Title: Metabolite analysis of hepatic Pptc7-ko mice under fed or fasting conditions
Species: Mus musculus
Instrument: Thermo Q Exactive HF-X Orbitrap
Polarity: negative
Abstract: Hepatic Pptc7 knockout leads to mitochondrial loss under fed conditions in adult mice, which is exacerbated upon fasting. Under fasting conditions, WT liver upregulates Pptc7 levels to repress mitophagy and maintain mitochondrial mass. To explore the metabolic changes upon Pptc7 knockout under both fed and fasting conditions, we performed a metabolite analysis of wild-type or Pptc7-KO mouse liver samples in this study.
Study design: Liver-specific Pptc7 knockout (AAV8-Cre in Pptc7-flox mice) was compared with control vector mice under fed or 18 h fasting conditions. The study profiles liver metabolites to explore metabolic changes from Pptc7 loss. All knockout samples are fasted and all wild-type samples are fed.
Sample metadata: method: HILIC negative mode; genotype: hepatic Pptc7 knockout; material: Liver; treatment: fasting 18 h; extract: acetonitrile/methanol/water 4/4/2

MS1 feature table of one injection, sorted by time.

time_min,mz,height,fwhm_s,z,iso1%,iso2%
9.98,96.975,9.7e5,26,-,-,-
9.98,117.928,8.3e5,6,-,-,-
9.98,277.054,6.6e5,6,-,-,-
9.98,294.976,6.5e5,3,-,-,-
9.98,135.894,6.0e5,5,-,-,-
9.98,274.129,5.9e5,3,-,-,-
9.98,446.993,5.5e5,5,-,-,-
9.98,295.920,5.1e5,9,-,-,-
9.99,158.938,2.9e6,12,-,-,-
9.99,116.024,1.5e6,8,-,-,-
9.99,315.927,9.5e5,9,1,13,-
9.99,272.114,6.4e5,5,1,18,-
9.99,72.992,5.4e5,33,-,-,-
9.99,362.102,5.3e5,4,1,23,-
9.99,392.907,5.2e5,9,-,-,-
10.00,181.028,1.2e6,4,-,-,-
10.00,187.108,1.1e6,4,-,-,-
10.01,232.979,3.4e6,46,-,-,-
10.01,173.957,2.0e6,34,-,-,-
10.01,174.954,1.5e6,32,-,-,-
10.01,144.066,6.6e5,4,-,-,-
10.02,154.946,2.7e6,32,-,-,-
10.02,391.908,2.2e6,9,-,-,-
10.02,310.902,2.1e6,11,-,-,-
10.02,292.891,1.7e6,10,-,-,-
10.02,314.930,1.3e6,9,-,-,-
10.02,370.868,1.2e6,9,1,29,20
10.02,167.931,9.7e5,9,-,-,-
10.02,234.921,7.6e5,12,-,-,-
10.02,336.898,7.4e5,15,1,22,-
10.02,154.876,5.6e5,6,-,-,-
10.03,366.079,9.6e5,4,1,16,12
10.04,208.984,2.1e6,3,-,-,-
10.04,241.011,1.7e6,3,1,7,-
10.04,111.946,1.0e6,3,-,-,-
10.04,124.094,9.8e5,3,-,-,-
10.04,135.944,8.6e5,5,-,-,-
10.04,453.927,8.0e5,3,-,-,-
10.05,375.949,2.0e6,3,1,17,17
10.05,445.602,8.8e5,3,2,43,-
10.05,155.045,6.1e5,15,-,-,-
10.06,297.972,2.4e6,6,-,-,-
10.06,193.035,7.0e5,4,-,-,-
10.08,305.081,1.5e6,4,-,-,-
10.08,181.028,1.9e6,2,-,-,-
10.08,228.087,1.4e6,6,-,-,-
10.08,320.065,1.1e6,5,-,-,-
10.09,165.040,2.3e6,10,-,-,-
10.09,123.668,1.8e6,6,-,-,-
10.09,124.346,1.7e6,6,-,-,-
10.09,286.978,7.7e5,7,-,-,-
10.09,253.056,6.5e5,10,-,-,-
10.09,419.956,6.0e5,8,-,-,-
10.09,123.370,6.0e5,7,-,-,-
10.09,125.029,5.4e5,3,-,-,-
10.10,521.033,1.4e6,5,-,-,-
10.10,187.002,1.1e6,7,-,-,-
10.10,355.118,5.8e5,4,-,-,-
10.10,346.989,5.6e5,7,-,-,-
10.11,749.080,3.9e6,5,1,24,37
10.11,874.095,3.3e6,6,1,34,36
10.11,999.108,9.6e5,6,-,-,-
10.11,223.932,8.7e5,6,-,-,-
10.11,811.588,7.6e5,3,1,50,-
10.11,123.302,7.5e5,6,-,-,-
10.11,124.716,6.3e5,6,-,-,-
10.12,111.946,1.4e6,5,-,-,-
10.12,374.036,1.3e6,3,-,-,-
10.12,123.595,1.2e6,5,-,-,-
10.12,80.964,9.0e5,6,-,-,-
10.12,123.371,8.5e5,3,-,-,-
10.12,249.274,7.1e5,5,-,-,-
10.12,124.648,7.0e5,4,-,-,-
10.12,123.303,7.0e5,7,-,-,-
10.12,126.092,5.2e5,7,-,-,-
10.13,150.022,4.0e6,6,-,-,-
10.13,81.952,3.5e6,6,-,-,-
10.13,106.980,2.3e6,6,-,-,-
10.13,124.418,1.7e6,5,-,-,-
10.13,250.019,8.6e5,6,-,-,-
10.13,248.766,7.5e5,6,-,-,-
10.13,122.996,6.2e5,6,-,-,-
10.13,123.598,5.8e5,5,-,-,-
10.14,124.344,9.7e5,5,-,-,-
10.14,123.670,9.7e5,5,-,-,-
10.14,125.910,7.2e5,7,-,-,-
10.15,452.137,4.0e6,4,1,12,6
10.15,330.130,3.4e6,5,1,13,-
10.15,473.101,1.4e6,3,-,-,-
10.15,281.996,8.5e5,9,-,-,-
10.15,433.113,5.6e5,6,-,-,-
10.16,124.097,4.6e6,2,-,-,-
10.16,119.975,1.8e6,5,-,-,-
10.16,411.075,1.4e6,3,-,-,-
10.16,101.023,1.3e6,13,-,-,-
10.16,120.038,7.3e5,5,-,-,-
10.16,337.077,6.9e5,6,-,-,-
10.16,231.992,5.3e5,2,-,-,-
10.17,133.013,1.3e6,6,-,-,-
10.17,508.129,1.3e6,6,1,25,8
10.17,308.098,5.7e5,4,-,-,-
10.18,103.003,1.8e6,3,-,-,-
10.18,431.586,1.8e6,3,2,33,-
10.18,433.056,7.5e5,6,-,-,-
10.18,125.899,6.6e5,23,-,-,-
10.18,248.973,5.8e5,30,-,-,-
10.19,131.034,2.6e6,9,-,-,-
10.19,158.938,2.3e6,13,-,-,-
10.19,123.901,1.8e6,23,-,-,-
10.19,161.913,1.0e6,5,-,-,-
10.19,264.041,6.7e5,5,-,-,-
10.20,594.062,1.1e6,3,1,20,-
10.21,365.135,1.4e6,5,1,23,-
10.21,368.063,8.4e5,5,-,-,-
10.21,135.944,7.2e5,7,-,-,-
10.22,91.029,1.1e6,5,-,-,-
10.22,241.011,8.9e5,3,-,-,-
10.22,117.928,6.3e5,23,-,-,-
10.23,446.110,1.3e6,5,1,24,-
10.24,254.015,3.1e6,20,1,10,-
10.24,201.025,1.8e6,27,-,-,-
10.24,375.950,1.0e6,8,-,-,-
10.24,142.998,6.5e5,6,-,-,-
10.24,140.907,5.8e5,4,-,-,-
10.24,540.054,5.6e5,4,-,-,-
10.24,141.123,5.2e5,6,-,-,-
10.24,127.000,5.2e5,24,-,-,-
10.25,391.908,2.5e6,6,1,23,17
10.25,208.984,1.6e6,5,-,-,-
10.25,236.004,9.8e5,9,-,-,-
10.25,558.064,8.6e5,4,1,21,-
10.25,469.885,6.3e5,5,1,22,-
10.25,373.897,5.5e5,5,-,-,-
10.26,424.579,2.7e6,4,2,29,-
10.26,116.024,1.4e6,9,1,9,15
10.26,167.931,9.1e5,5,-,-,-
10.26,143.990,6.5e5,23,-,-,-
10.27,74.024,7.7e5,5,-,-,-
10.27,246.023,7.6e5,3,-,-,-
10.28,103.039,1.8e6,21,-,-,-
10.28,280.028,1.0e6,5,-,-,-
10.28,370.069,5.1e5,4,-,-,-
10.30,193.035,3.0e6,8,-,-,-
10.30,168.980,1.6e6,3,-,-,-
10.30,119.053,6.6e5,2,-,-,-
10.30,245.114,8.1e5,5,-,-,-
10.30,154.017,5.2e5,4,-,-,-
10.31,101.023,2.9e6,13,-,-,-
10.31,136.891,1.8e6,4,-,-,-
10.31,115.039,1.4e6,3,-,-,-
10.31,260.971,1.3e6,3,1,14,-
10.31,135.970,1.0e6,31,-,-,-
10.31,71.013,9.8e5,5,-,-,-
10.31,287.125,6.6e5,3,-,-,-
10.32,686.099,2.6e6,4,1,23,5
10.32,265.083,2.5e6,4,1,15,-
10.32,133.013,2.5e6,4,-,-,-
10.32,331.555,2.3e6,4,2,24,-
10.32,195.905,1.9e6,5,1,7,-
10.32,103.039,1.5e6,3,-,-,-
10.32,173.092,1.1e6,5,1,11,-
10.32,115.003,9.5e5,4,-,-,-
10.32,135.894,7.6e5,4,-,-,-
10.32,192.911,5.5e5,5,-,-,-
10.32,256.919,5.4e5,4,-,-,-
10.32,258.955,5.4e5,3,-,-,-
10.32,127.050,5.4e5,5,-,-,-
10.32,273.883,5.3e5,11,-,-,-
10.33,376.136,2.9e6,4,1,16,-
10.33,216.087,2.7e6,4,1,12,-
10.33,136.006,2.6e6,4,-,-,-
10.33,272.883,2.6e6,8,-,-,-
10.33,267.072,2.2e6,5,1,9,-
10.33,217.979,9.3e5,5,-,-,-
10.33,196.902,6.4e5,5,-,-,-
10.34,74.024,2.6e6,6,-,-,-
10.34,236.953,1.7e6,21,-,-,-
10.34,292.016,1.3e6,5,1,12,9
10.34,200.053,1.2e6,6,-,-,-
10.34,168.963,1.1e6,3,-,-,-
10.34,428.562,5.7e5,3,2,29,-
10.35,237.950,1.2e6,21,-,-,-
10.37,142.998,5.6e5,8,-,-,-
10.38,280.028,1.1e6,7,1,7,-
10.38,159.065,9.7e5,6,1,9,-
10.39,170.043,2.3e6,4,-,-,-
10.39,167.931,1.2e6,7,-,-,-
10.39,130.086,1.2e6,5,-,-,-
10.39,184.028,1.2e6,4,-,-,-
10.39,295.920,8.2e5,9,-,-,-
10.39,262.005,7.9e5,4,-,-,-
10.39,392.907,7.8e5,7,-,-,-
10.39,469.885,7.3e5,7,-,-,-
10.40,145.050,1.1e6,5,1,7,-
10.42,79.956,2.4e6,2,-,-,-
10.42,351.057,9.8e5,4,-,-,-
10.42,413.080,5.5e5,5,-,-,-
10.43,208.934,4.0e6,20,-,-,-
10.43,391.908,3.6e6,7,-,-,-
10.43,310.902,3.1e6,9,-,-,-
